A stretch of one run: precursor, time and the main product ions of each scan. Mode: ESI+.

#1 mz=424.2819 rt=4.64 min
106.0620 = 11 | 107.0874 = 9 | 116.0730 = 27 | 117.0292 = 9 | 117.0741 = 7 | 120.0792 = 13 |
126.0374 = 8 | 130.0611 = 7 | 138.0733 = 7 | 144.0843 = 8 | 145.0310 = 10 | 147.0445 = 31 |
159.1167 = 8 | 177.0524 = 18 | 191.0679 = 12 | 194.0726 = 7 | 201.0578 = 11 | 205.1125 = 7 |
213.1239 = 100 | 214.1087 = 11 | 215.1198 = 7 | 219.0312 = 13 | 249.1610 = 8 | 273.1125 = 7 |
281.1913 = 8 | 291.0649 = 10 | 323.0935 = 22 | 324.0933 = 13

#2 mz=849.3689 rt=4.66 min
147.0457 = 32 | 177.0550 = 100 | 186.1192 = 7 | 207.0627 = 11 | 217.1302 = 7 | 218.1221 = 12 |
282.1797 = 7 | 291.0658 = 7 | 292.1300 = 7 | 308.2257 = 11 | 323.0809 = 10 | 325.1063 = 7 |
326.2299 = 31 | 411.1953 = 10 | 412.1964 = 6 | 413.2780 = 45 | 437.1777 = 10 | 439.1881 = 68 |
440.1912 = 19 | 441.1997 = 9 | 446.2176 = 7 | 480.2636 = 10 | 585.2256 = 14 | 586.2399 = 6 |
587.2354 = 8 | 615.2321 = 34 | 616.2498 = 13 | 720.3803 = 8

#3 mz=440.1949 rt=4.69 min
130.0514 = 5 | 145.0289 = 25 | 177.0542 = 100 | 178.0588 = 8 | 265.1533 = 8 | 319.1890 = 13 |
323.0897 = 4

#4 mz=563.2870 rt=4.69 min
116.0700 = 16 | 119.0306 = 7 | 120.0825 = 7 | 137.0592 = 6 | 141.0164 = 5 | 145.0256 = 17 |
146.0318 = 9 | 159.1180 = 7 | 161.0633 = 7 | 175.0392 = 7 | 175.1127 = 5 | 177.0538 = 100 |
178.0546 = 6 | 181.1368 = 9 | 192.0593 = 5 | 192.1095 = 9 | 207.0627 = 5 | 210.1328 = 5 |
225.1599 = 15 | 231.1052 = 5 | 263.1395 = 14 | 273.1613 = 10 | 301.1173 = 8 | 309.1901 = 7 |
311.1730 = 9 | 319.1250 = 9 | 388.3031 = 6 | 561.3156 = 7

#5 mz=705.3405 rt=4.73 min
126.0226 = 38 | 143.1013 = 6 | 149.1320 = 7 | 161.1280 = 9 | 162.0568 = 18 | 163.0566 = 6 |
177.0619 = 12 | 177.1310 = 6 | 185.0953 = 6 | 190.0489 = 23 | 191.0547 = 9 | 208.0597 = 100 |
209.0631 = 8 | 213.1624 = 10 | 222.0864 = 8 | 244.1270 = 7 | 289.1055 = 6 | 329.0651 = 6 |
331.0751 = 7 | 332.0787 = 7 | 334.1182 = 5 | 380.1039 = 6 | 397.2951 = 5 | 439.1874 = 6 |
456.4061 = 6 | 462.2703 = 9 | 463.2796 = 6 | 480.2822 = 17

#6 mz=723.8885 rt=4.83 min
157.0965 = 6 | 163.0641 = 4 | 177.0522 = 13 | 178.0618 = 4 | 200.1349 = 6 | 217.1186 = 100 |
218.1200 = 24 | 228.1342 = 11 | 341.2131 = 7 | 369.1155 = 4 | 381.2794 = 4 | 452.2985 = 4 |
454.2953 = 7 | 463.1668 = 5 | 563.7764 = 4 | 686.4805 = 4 | 721.5119 = 4

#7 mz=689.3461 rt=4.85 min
126.0207 = 17 | 135.1120 = 4 | 145.1037 = 5 | 146.0595 = 51 | 147.0610 = 6 | 165.0897 = 5 |
166.0958 = 7 | 174.0557 = 38 | 174.1368 = 7 | 175.0582 = 6 | 184.0731 = 9 | 192.0655 = 100 |
193.0644 = 14 | 208.0655 = 9 | 213.1664 = 4 | 227.1371 = 7 | 227.1798 = 4 | 263.1309 = 5 |
272.1772 = 4 | 287.1677 = 5 | 331.0773 = 5 | 337.2509 = 14 | 355.2593 = 7 | 355.2876 = 7 |
462.2638 = 12 | 463.2639 = 6 | 480.2767 = 19 | 511.3008 = 6

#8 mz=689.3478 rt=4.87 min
126.0220 = 33 | 146.0591 = 20 | 147.0388 = 7 | 147.0645 = 8 | 162.0565 = 9 | 174.0514 = 25 |
175.1124 = 7 | 184.0534 = 7 | 192.0645 = 100 | 193.0647 = 11 | 263.1413 = 14 | 264.1346 = 8 |
267.1014 = 6 | 287.1583 = 7 | 337.2509 = 9 | 355.2627 = 24 | 400.2453 = 8 | 429.2430 = 7 |
462.2713 = 29 | 463.2623 = 7 | 464.2610 = 10 | 480.2752 = 17 | 481.2766 = 8 | 498.2907 = 7 |
504.3018 = 8 | 513.2933 = 8 | 523.6508 = 7 | 687.3607 = 8

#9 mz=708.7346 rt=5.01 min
106.0671 = 11 | 145.0318 = 6 | 160.0412 = 100 | 161.0487 = 7 | 174.0599 = 14 | 177.0592 = 7 |
189.0641 = 5 | 191.0838 = 13 | 207.0592 = 6 | 229.1494 = 6 | 324.1370 = 22 | 325.1397 = 5 |
333.0888 = 37 | 334.0924 = 11 | 344.1272 = 5 | 350.1166 = 10 | 359.2722 = 5 | 377.2756 = 8 |
381.1540 = 8 | 382.2610 = 5 | 414.1639 = 5 | 443.2914 = 5 | 500.3495 = 5 | 514.2150 = 11 |
524.1826 = 5 | 540.1924 = 5 | 571.2295 = 7 | 674.2763 = 5

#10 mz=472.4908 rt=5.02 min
106.0636 = 17 | 114.0371 = 24 | 128.0531 = 5 | 130.0515 = 13 | 148.0939 = 4 | 151.0862 = 4 |
160.0432 = 100 | 161.0476 = 6 | 162.0359 = 5 | 174.0589 = 8 | 189.1167 = 5 | 191.0835 = 10 |
201.0654 = 9 | 277.2154 = 5 | 279.1206 = 7 | 291.2288 = 6 | 296.1385 = 4 | 306.1315 = 5 |
307.1039 = 5 | 324.1334 = 9 | 325.1387 = 4 | 333.0885 = 26 | 334.1133 = 4 | 359.2275 = 5 |
381.1544 = 4 | 411.1764 = 4

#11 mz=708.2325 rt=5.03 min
132.0478 = 6 | 160.0425 = 100 | 174.0568 = 8 | 175.0342 = 6 | 177.0605 = 8 | 191.0838 = 31 |
208.0570 = 7 | 317.1470 = 6 | 324.1320 = 11 | 328.1260 = 6 | 332.1007 = 8 | 333.0880 = 26 |
334.0804 = 13 | 371.1023 = 6 | 373.2789 = 6 | 381.1621 = 12 | 381.3139 = 9 | 462.2681 = 12 |
463.2614 = 15 | 514.2037 = 13 | 520.2955 = 6 | 524.1797 = 6 | 540.1916 = 12 | 566.1600 = 6 |
571.2247 = 9 | 675.2220 = 8 | 705.9104 = 8 | 708.2374 = 6

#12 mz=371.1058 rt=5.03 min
95.0867 = 5 | 116.0692 = 5 | 159.0261 = 4 | 182.0629 = 16 | 183.0616 = 5 | 228.0074 = 5 |
228.0466 = 100 | 229.0505 = 17

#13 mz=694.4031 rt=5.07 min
177.0495 = 5 | 185.0896 = 6 | 187.1069 = 4 | 207.0655 = 6 | 215.1377 = 100 | 216.1419 = 5 |
217.1443 = 4 | 276.1359 = 5 | 279.1110 = 5 | 302.1692 = 15 | 303.1771 = 9 | 389.2165 = 13 |
502.3056 = 5 | 520.2935 = 4 | 559.3077 = 5 | 611.3186 = 4 | 615.3567 = 4

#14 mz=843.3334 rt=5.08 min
107.0876 = 8 | 117.0337 = 7 | 145.0269 = 15 | 167.0673 = 8 | 173.0617 = 20 | 177.0530 = 100 |
178.0575 = 9 | 192.0655 = 9 | 207.0647 = 13 | 209.0767 = 9 | 213.0506 = 10 | 215.1368 = 7 |
217.0875 = 7 | 230.1160 = 9 | 241.1230 = 7 | 263.1354 = 12 | 264.1450 = 9 | 335.0972 = 16 |
346.6806 = 7 | 353.0993 = 35 | 367.1224 = 25 | 368.1215 = 13 | 417.2512 = 8 | 434.2601 = 7 |
439.1842 = 10 | 473.2729 = 7 | 526.2353 = 7 | 762.1798 = 8

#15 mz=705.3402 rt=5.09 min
126.0221 = 12 | 148.0040 = 6 | 162.0530 = 13 | 190.0502 = 15 | 208.0600 = 49 | 209.0644 = 4 |
209.1261 = 7 | 215.1359 = 13 | 227.1427 = 12 | 228.0476 = 10 | 241.1943 = 5 | 263.1365 = 7 |
319.2421 = 12 | 320.2424 = 5 | 328.1382 = 5 | 337.2554 = 28 | 338.2595 = 8 | 354.1666 = 4 |
462.2036 = 4 | 462.2677 = 100 | 463.2682 = 35 | 464.2704 = 12 | 530.2623 = 6 | 669.3292 = 4

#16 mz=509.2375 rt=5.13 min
116.0691 = 6 | 139.1096 = 4 | 141.0181 = 5 | 151.0739 = 100 | 152.0797 = 18 | 153.0659 = 5 |
165.0924 = 4 | 175.0755 = 9 | 177.0917 = 8 | 191.1027 = 36 | 195.1386 = 4 | 203.1037 = 5 |
205.1116 = 6 | 217.0863 = 10 | 220.1433 = 22 | 221.1250 = 6 | 247.0874 = 6 | 297.1799 = 6

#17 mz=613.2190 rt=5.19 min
117.0326 = 9 | 145.0266 = 25 | 177.0233 = 7 | 177.0541 = 100 | 178.0594 = 11 | 184.0706 = 4 |
191.0900 = 5 | 205.1251 = 5 | 229.1653 = 5 | 242.0938 = 6 | 246.1092 = 8 | 275.1007 = 4 |
341.1855 = 4 | 367.0994 = 5 | 420.1438 = 16 | 422.1567 = 5 | 434.3389 = 4 | 437.1727 = 26 |
439.2886 = 4

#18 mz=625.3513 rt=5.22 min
393.9709 = 4 | 475.9909 = 6 | 477.9862 = 6 | 540.0059 = 14 | 558.0207 = 4 | 622.0291 = 100 |
623.0315 = 40

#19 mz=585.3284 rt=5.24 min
73.0037 = 6 | 139.1151 = 7 | 146.0293 = 5 | 147.0444 = 6 | 149.0514 = 7 | 157.1317 = 6 |
166.0837 = 6 | 173.0114 = 6 | 177.0492 = 7 | 198.1518 = 6 | 216.0623 = 6 | 216.1019 = 100 |
217.1060 = 20 | 229.1507 = 15 | 251.0881 = 6 | 271.1553 = 6 | 278.1104 = 6 | 283.1771 = 5 |
284.1634 = 12 | 329.1823 = 83 | 330.1752 = 11 | 331.1875 = 7 | 352.1907 = 7 | 357.1780 = 13 |
358.1775 = 6 | 485.2680 = 5 | 503.3723 = 5 | 583.3513 = 6

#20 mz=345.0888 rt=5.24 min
111.0800 = 5 | 120.0821 = 4 | 128.0626 = 4 | 131.0748 = 6 | 154.0645 = 5 | 182.0612 = 17 |
184.0195 = 6 | 184.0773 = 4 | 194.0648 = 13 | 197.0683 = 4 | 197.1138 = 4 | 198.1653 = 6 |
200.0511 = 5 | 205.0905 = 4 | 213.0265 = 6 | 225.0805 = 4 | 228.0477 = 100 | 229.0524 = 10

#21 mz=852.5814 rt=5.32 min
229.1518 = 10 | 344.2533 = 5 | 359.2335 = 5 | 361.2834 = 67 | 362.2866 = 13 | 365.3154 = 12 |
379.2954 = 100 | 380.3024 = 26 | 381.2910 = 4 | 383.3282 = 5

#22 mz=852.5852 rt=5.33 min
229.1521 = 5 | 246.1495 = 5 | 361.2833 = 52 | 362.2868 = 13 | 363.2944 = 6 | 365.3117 = 5 |
379.2935 = 100 | 380.2981 = 27 | 383.3289 = 4

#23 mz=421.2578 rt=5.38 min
79.0556 = 6 | 81.0684 = 7 | 109.0492 = 5 | 124.0349 = 14 | 126.0222 = 5 | 149.1312 = 6 |
150.0581 = 7 | 151.0707 = 7 | 152.1093 = 6 | 169.0886 = 6 | 182.0536 = 16 | 191.0755 = 5 |
191.0974 = 7 | 193.1575 = 14 | 196.0722 = 5 | 197.0815 = 100 | 198.0846 = 9 | 200.1443 = 5 |
204.1724 = 13 | 207.0836 = 6 | 229.1594 = 6 | 265.1511 = 5 | 266.1075 = 5 | 267.1684 = 5 |
273.1092 = 6 | 349.2305 = 6 | 374.1544 = 8 | 415.2961 = 5

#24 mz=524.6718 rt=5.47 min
106.0656 = 26 | 114.0375 = 12 | 160.0427 = 100 | 161.0468 = 7 | 191.0812 = 6 | 201.0643 = 10 |
208.1065 = 10 | 217.0618 = 6 | 259.0704 = 10 | 333.0881 = 37 | 334.0948 = 7

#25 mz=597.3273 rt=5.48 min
116.0684 = 4 | 182.0567 = 6 | 196.0699 = 4 | 197.0431 = 7 | 197.0806 = 100 | 198.0810 = 15 |
210.0891 = 25 | 211.0979 = 6 | 228.1049 = 12 | 232.1712 = 5 | 238.0850 = 27 | 239.0861 = 15 |
256.0924 = 5 | 310.2791 = 5 | 323.1671 = 11 | 324.1803 = 5 | 352.1772 = 4

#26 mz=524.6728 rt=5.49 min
106.0652 = 17 | 114.0380 = 17 | 160.0426 = 100 | 161.0436 = 11 | 162.0392 = 5 | 173.0719 = 4 |
191.0787 = 7 | 197.0789 = 10 | 200.0370 = 5 | 201.0641 = 14 | 208.1086 = 10 | 217.0607 = 5 |
248.0983 = 6 | 259.0703 = 11 | 333.0902 = 35 | 334.0999 = 7 | 381.1549 = 7

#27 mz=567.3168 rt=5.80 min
86.0976 = 4 | 116.0695 = 7 | 151.0736 = 24 | 191.1081 = 8 | 198.0912 = 67 | 199.0947 = 13 |
226.0851 = 100 | 227.0857 = 16 | 339.1621 = 5

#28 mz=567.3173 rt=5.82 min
116.0702 = 9 | 151.0754 = 20 | 170.0940 = 4 | 177.0569 = 5 | 191.1053 = 7 | 198.0904 = 58 |
199.0918 = 15 | 219.1518 = 5 | 226.0860 = 100 | 227.0855 = 29 | 229.1532 = 9 | 339.1655 = 11 |
357.2427 = 4

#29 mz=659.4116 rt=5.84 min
87.0985 = 5 | 111.0828 = 5 | 121.1011 = 5 | 141.0932 = 4 | 147.0514 = 5 | 159.0267 = 4 |
159.0884 = 4 | 177.1274 = 4 | 189.1628 = 4 | 199.0301 = 5 | 202.0820 = 4 | 208.0563 = 4 |
209.1364 = 5 | 217.0385 = 5 | 288.1222 = 4 | 295.2259 = 6 | 307.2303 = 5 | 327.1323 = 5 |
337.2285 = 9 | 349.2081 = 4 | 357.0547 = 4 | 409.3101 = 4 | 441.1975 = 4 | 468.1528 = 4 |
481.3239 = 12 | 483.3145 = 7 | 657.3983 = 6 | 659.4102 = 100

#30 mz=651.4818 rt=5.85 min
84.0496 = 7 | 133.1004 = 10 | 147.1192 = 13 | 159.1147 = 8 | 161.1288 = 11 | 165.0901 = 13 |
171.9215 = 6 | 175.1128 = 7 | 185.1238 = 6 | 187.1091 = 7 | 188.0724 = 6 | 199.1516 = 7 |
206.0632 = 6 | 219.1618 = 6 | 271.1935 = 8 | 335.2245 = 7 | 337.2332 = 100 | 338.2396 = 21 |
421.3553 = 8 | 424.3456 = 6 | 425.3406 = 9 | 439.3102 = 8 | 439.3558 = 18 | 450.3191 = 6 |
473.3249 = 13 | 474.3322 = 7 | 622.0392 = 7 | 649.3957 = 6

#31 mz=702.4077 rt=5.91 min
86.0956 = 4 | 229.1541 = 5 | 287.1728 = 10 | 315.1677 = 5 | 333.1814 = 100 | 334.1829 = 21 |
474.2633 = 11 | 587.3444 = 5

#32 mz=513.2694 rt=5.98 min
109.1025 = 7 | 111.0463 = 6 | 123.0424 = 100 | 124.0468 = 12 | 139.1120 = 5 | 147.0455 = 21 |
149.0597 = 11 | 173.0597 = 6 | 176.1491 = 6 | 177.0960 = 6 | 184.0786 = 8 | 187.0982 = 5 |
188.0457 = 5 | 189.0542 = 9 | 189.1124 = 6 | 221.1244 = 7 | 229.0476 = 5 | 260.1539 = 5 |
277.2150 = 25 | 305.2096 = 81 | 306.2113 = 24 | 329.2159 = 9 | 337.2392 = 7 | 340.2625 = 6 |
354.2175 = 6 | 370.2097 = 8 | 383.2195 = 8 | 511.2824 = 5

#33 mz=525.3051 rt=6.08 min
121.1031 = 5 | 160.0447 = 5 | 177.1286 = 4 | 184.0753 = 100 | 185.0802 = 17 | 185.1335 = 6 |
199.1761 = 4 | 269.1654 = 26 | 297.1566 = 10 | 361.2906 = 4

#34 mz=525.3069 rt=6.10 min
110.0754 = 6 | 133.0974 = 5 | 177.0473 = 6 | 183.1161 = 5 | 184.0754 = 100 | 185.0726 = 14 |
185.1347 = 5 | 219.0904 = 4 | 229.1610 = 5 | 235.0915 = 12 | 269.1667 = 44 | 297.1612 = 12 |
381.3088 = 4 | 411.2585 = 5

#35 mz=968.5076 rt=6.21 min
147.0443 = 7 | 187.1451 = 5 | 295.2330 = 5 | 313.2702 = 8 | 357.2920 = 6 | 388.0635 = 6 |
400.2727 = 6 | 427.1889 = 5 | 457.3336 = 7 | 460.3702 = 5 | 480.2738 = 5 | 739.3419 = 6 |
924.5071 = 6 | 968.5139 = 100

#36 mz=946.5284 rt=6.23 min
116.0705 = 15 | 229.1531 = 44 | 263.1380 = 100 | 287.1747 = 28 | 315.1692 = 36 | 384.2264 = 23 |
412.2209 = 50 | 428.2541 = 31 | 429.2519 = 16 | 438.2379 = 26 | 456.2470 = 27 | 462.2360 = 88 |
463.2379 = 23 | 525.3079 = 42 | 526.3089 = 19 | 541.3371 = 43 | 551.3207 = 19 | 569.3298 = 68 |
570.3336 = 22 | 577.3049 = 78 | 578.3103 = 20 | 603.3135 = 28 | 684.3961 = 15 | 716.4018 = 43 |
717.4058 = 27 | 718.3792 = 18 | 831.4644 = 51 | 832.4606 = 22

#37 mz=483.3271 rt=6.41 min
104.1072 = 28 | 109.0991 = 5 | 184.0731 = 100 | 308.2948 = 40 | 309.2923 = 8

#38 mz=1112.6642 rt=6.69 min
104.1058 = 11 | 184.0727 = 8 | 496.3411 = 100 | 497.3428 = 18 | 518.3202 = 15 | 519.3189 = 5

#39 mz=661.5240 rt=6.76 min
95.0827 = 9 | 109.1006 = 10 | 121.0602 = 4 | 123.1177 = 8 | 135.1154 = 10 | 147.1214 = 6 |
149.1354 = 4 | 171.1026 = 6 | 177.1631 = 5 | 187.1443 = 12 | 210.1516 = 4 | 233.2268 = 6 |
238.0906 = 5 | 239.1674 = 4 | 243.1903 = 5 | 243.2162 = 5 | 261.2196 = 18 | 262.2217 = 5 |
279.2308 = 100 | 280.2324 = 30 | 297.2371 = 21 | 329.2701 = 8 | 337.2713 = 4 | 369.2254 = 4 |
485.3583 = 20 | 486.3665 = 8

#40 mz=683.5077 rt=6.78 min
125.0566 = 1 | 145.0423 = 2 | 163.1469 = 2 | 181.1002 = 2 | 184.0775 = 2 | 196.1289 = 1 |
201.0916 = 1 | 214.1563 = 2 | 240.0881 = 1 | 240.1235 = 2 | 253.1227 = 2 | 279.1778 = 2 |
281.2309 = 3 | 300.8474 = 2 | 345.1682 = 1 | 380.3129 = 2 | 393.2573 = 2 | 435.2961 = 2 |
453.2644 = 1 | 453.3074 = 4 | 567.3250 = 1 | 569.3084 = 2 | 585.3021 = 2 | 622.0197 = 1 |
623.4420 = 2 | 680.4707 = 2 | 681.4640 = 3 | 683.5066 = 100

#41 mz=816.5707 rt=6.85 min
104.1073 = 26 | 143.1109 = 4 | 147.0647 = 4 | 165.0929 = 9 | 213.1194 = 4 | 251.1010 = 4 |
259.1696 = 4 | 278.9479 = 4 | 283.2773 = 4 | 301.2152 = 4 | 312.2367 = 5 | 485.2625 = 49 |
486.2691 = 21 | 517.1751 = 4 | 518.3093 = 4 | 529.2422 = 8 | 544.3339 = 100 | 545.3397 = 35 |
546.3313 = 4 | 546.3546 = 5

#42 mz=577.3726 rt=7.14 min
95.0880 = 7 | 109.1047 = 7 | 135.1193 = 7 | 137.0582 = 100 | 137.1348 = 8 | 138.0616 = 10 |
141.0175 = 19 | 151.0755 = 25 | 161.0590 = 32 | 162.0599 = 8 | 177.0892 = 45 | 187.0744 = 7 |
191.1065 = 40 | 192.1152 = 7 | 201.0920 = 6 | 202.0535 = 7 | 203.0688 = 25 | 204.0759 = 8 |
205.1236 = 6 | 233.0760 = 11 | 257.2279 = 8 | 259.0601 = 9 | 277.0693 = 7 | 277.0815 = 9 |
279.0854 = 16 | 283.1445 = 6 | 466.3492 = 7 | 506.3290 = 7

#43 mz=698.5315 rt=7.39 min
346.2707 = 100 | 347.2176 = 25 | 347.2740 = 23 | 348.2207 = 6 | 349.2323 = 5 | 375.2503 = 26 |
376.2538 = 9

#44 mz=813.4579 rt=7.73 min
86.0917 = 6 | 107.0897 = 6 | 120.0792 = 5 | 135.1134 = 12 | 137.1355 = 5 | 151.0401 = 5 |
159.0741 = 6 | 175.1255 = 5 | 184.0749 = 5 | 185.1158 = 5 | 197.0508 = 5 | 214.1699 = 5 |
231.0253 = 5 | 246.2266 = 5 | 277.0729 = 6 | 295.2034 = 6 | 316.2291 = 5 | 337.2755 = 23 |
338.2811 = 9 | 377.2639 = 100 | 378.2707 = 17 | 413.1779 = 16 | 414.1934 = 7 | 417.3421 = 5 |
456.2414 = 6 | 458.2783 = 5 | 501.2513 = 5 | 813.4457 = 5

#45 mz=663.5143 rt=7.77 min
309.2375 = 23 | 310.2411 = 6 | 377.2649 = 100 | 378.2651 = 18 | 661.4805 = 6

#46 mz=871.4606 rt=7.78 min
153.0943 = 5 | 162.9037 = 16 | 297.2475 = 5 | 373.2014 = 5 | 375.2547 = 4 | 377.2654 = 100 |
378.2698 = 22 | 514.2703 = 4 | 515.2704 = 5 | 516.3226 = 4 | 517.2993 = 6 | 517.3566 = 4 |
696.4249 = 5

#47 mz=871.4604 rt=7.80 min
162.9066 = 16 | 177.0502 = 4 | 244.1225 = 6 | 340.1836 = 4 | 377.2648 = 100 | 378.2291 = 4 |
378.2687 = 29 | 379.2752 = 8 | 385.2851 = 5 | 431.0167 = 4 | 514.3539 = 4 | 517.1791 = 5 |
517.3104 = 4 | 519.3312 = 10

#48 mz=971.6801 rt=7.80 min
109.0304 = 6 | 171.1240 = 6 | 188.1513 = 5 | 199.0206 = 100 | 279.2367 = 6 | 353.2592 = 6 |
370.2112 = 5 | 377.2683 = 81 | 378.2687 = 15 | 404.1534 = 6 | 404.2029 = 7 | 405.2024 = 5 |
441.3747 = 5 | 443.3836 = 6 | 459.3804 = 12 | 460.3882 = 12 | 599.3138 = 6 | 617.3964 = 54 |
618.4173 = 20 | 619.4136 = 6 | 758.4934 = 5

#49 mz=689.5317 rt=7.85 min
331.2254 = 5 | 335.2585 = 12 | 377.2650 = 100 | 378.2701 = 22

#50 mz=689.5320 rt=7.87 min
331.2264 = 12 | 332.2260 = 5 | 335.2522 = 23 | 336.2579 = 4 | 377.2660 = 100 | 378.2697 = 17

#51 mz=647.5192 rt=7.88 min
105.0711 = 5 | 130.0668 = 5 | 131.0813 = 5 | 144.0995 = 6 | 146.0395 = 6 | 184.0735 = 5 |
250.0893 = 5 | 253.9824 = 6 | 263.2375 = 8 | 305.2401 = 5 | 331.2235 = 18 | 332.2206 = 7 |
333.2281 = 7 | 334.2358 = 6 | 335.2563 = 100 | 336.2208 = 5 | 336.2562 = 13 | 364.1762 = 5 |
471.3410 = 6 | 471.3807 = 48 | 472.3894 = 14 | 595.4214 = 5

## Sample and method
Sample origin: Mus musculus
Instrument: maXis
Preparation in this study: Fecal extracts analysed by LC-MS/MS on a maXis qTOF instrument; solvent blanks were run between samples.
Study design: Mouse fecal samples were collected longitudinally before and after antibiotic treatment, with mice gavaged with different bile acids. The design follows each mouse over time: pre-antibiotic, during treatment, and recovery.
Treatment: antibiotics (ampicillin, vancomycin, neomycin, metronidazole) and bile acid gavage
Material: feces
Time: week 2, t=0
Method: maXis qTOF, LC-MS/MS
Data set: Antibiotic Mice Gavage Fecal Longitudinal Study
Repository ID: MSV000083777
